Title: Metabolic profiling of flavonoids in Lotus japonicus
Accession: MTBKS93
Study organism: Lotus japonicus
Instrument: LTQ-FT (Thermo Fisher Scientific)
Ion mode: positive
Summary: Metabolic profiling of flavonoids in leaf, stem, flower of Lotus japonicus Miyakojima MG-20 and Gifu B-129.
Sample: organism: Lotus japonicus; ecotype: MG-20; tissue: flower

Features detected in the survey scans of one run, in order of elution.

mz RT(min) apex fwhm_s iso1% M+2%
515.1983 16.50 4.6e4 13 - -
289.1408 16.50 4.2e4 5 - -
286.0701 16.52 1.0e5 10 - -
645.2312 16.52 5.8e4 10 - -
773.3174 16.52 3.6e4 11 80 -
647.2387 16.52 2.9e4 8 - -
611.2908 16.52 2.4e4 55 - -
884.8585 16.54 1.6e5 10 89 -
773.2871 16.54 1.5e5 10 66 -
769.2893 16.54 1.2e5 10 60 -
286.0700 16.54 1.1e5 8 - -
293.1721 16.54 6.6e4 9 - -
795.2418 16.54 5.4e4 14 34 -
533.1777 16.54 5.3e4 11 - -
629.7606 16.54 4.1e4 12 76 -
1008.4135 16.54 3.5e4 8 102 -
892.3400 16.54 2.7e4 9 125 -
898.8417 16.54 2.6e4 6 - -
527.1767 16.55 1.5e5 13 59 -
539.1860 16.55 7.5e4 15 - -
786.2945 16.55 5.1e4 13 40 -
896.8418 16.55 4.3e4 10 74 -
258.6024 16.55 3.8e4 10 - -
286.1298 16.57 1.3e5 3 - -
768.7859 16.57 5.0e4 10 - -
766.2883 16.57 4.0e4 14 - -
311.1230 16.57 4.0e4 10 - -
318.8754 16.57 2.9e4 12 - -
548.1334 16.58 6.1e4 16 - -
391.2859 16.58 2.6e4 220 - -
547.2144 16.60 4.1e4 7 - -
525.2323 16.60 3.4e4 6 - -
391.1427 16.60 2.7e4 17 - -
652.7543 16.61 5.0e4 7 53 -
776.3083 16.61 3.5e4 7 84 -
810.4196 16.64 1.5e5 449 90 -
579.1747 16.64 2.5e4 17 - -
287.1330 16.66 6.7e4 4 - -
814.9934 16.66 5.7e4 9 37 98
534.3301 16.66 3.8e4 6 - -
267.0875 16.66 3.8e4 6 - -
818.9878 16.66 3.2e4 8 - -
397.0602 16.66 3.0e4 9 - -
500.2239 16.66 2.8e4 5 - -
812.9960 16.66 2.5e4 8 - -
269.0910 16.66 2.4e4 7 - -
1124.6893 16.67 6.4e4 250 40 -
505.7052 16.67 2.5e4 6 - -
516.2578 16.69 8.5e4 7 26 -
461.2627 16.72 5.4e4 7 21 -
276.1929 16.72 4.3e4 10 14 -
465.3093 16.74 2.4e4 8 34 -
250.2104 16.77 3.9e4 13 - -
320.1353 16.77 3.3e4 8 - -
295.2685 16.78 4.1e4 13 - -
469.3558 16.85 7.7e4 96 - -
267.2369 16.85 2.4e4 11 - -
295.2684 16.86 4.7e4 5 - -
336.3121 16.88 1.2e5 10 19 -
250.2104 16.94 3.7e4 4 - -
360.1780 16.97 7.2e4 8 14 -
252.2179 16.97 6.3e4 26 14 -
295.2684 16.97 4.5e4 7 8 -
272.1924 17.07 4.0e4 20 - -
250.2103 17.07 3.9e4 15 8 -
581.2150 17.13 5.1e4 20 24 -
253.1192 17.20 3.1e4 7 - -
250.2104 17.26 4.4e4 9 - -
444.1495 17.26 2.8e4 10 16 -
374.1097 17.28 3.5e4 12 14 -
295.2684 17.31 5.0e4 18 10 -
252.2179 17.33 6.9e4 10 14 -
470.3591 17.34 2.4e4 92 - -
295.2684 17.38 5.0e4 10 10 -
272.1924 17.41 4.3e4 16 - -
250.2103 17.44 4.1e4 7 - -
272.1923 17.50 4.1e4 7 - -
295.2684 17.54 4.8e4 7 10 -
250.2103 17.63 4.2e4 23 - -
611.1423 17.79 3.0e4 11 - -
379.1590 17.79 2.6e4 11 - -
267.2370 17.79 2.4e4 21 - -
279.1558 17.84 2.6e4 4 - -
284.1115 17.86 4.6e4 3 - -
279.1561 17.89 1.2e5 3 - -
543.2186 17.89 2.4e4 7 - -
252.2179 17.93 7.4e4 40 - -
431.1793 17.93 3.6e4 8 - -
545.2216 17.93 3.0e4 6 23 -
250.2104 17.95 4.4e4 8 - -
870.4081 17.95 3.8e4 10 42 -
427.2094 17.95 3.3e4 9 - -
444.1497 17.95 2.9e4 13 - -
672.7879 17.96 5.0e4 6 74 -
523.2525 17.96 4.8e4 8 19 -
281.1032 17.96 4.5e4 9 30 -
300.0857 17.96 4.0e4 9 - -
424.1833 17.96 4.0e4 8 - -
567.2172 17.96 3.6e4 8 21 -
439.1943 17.96 3.5e4 11 24 -
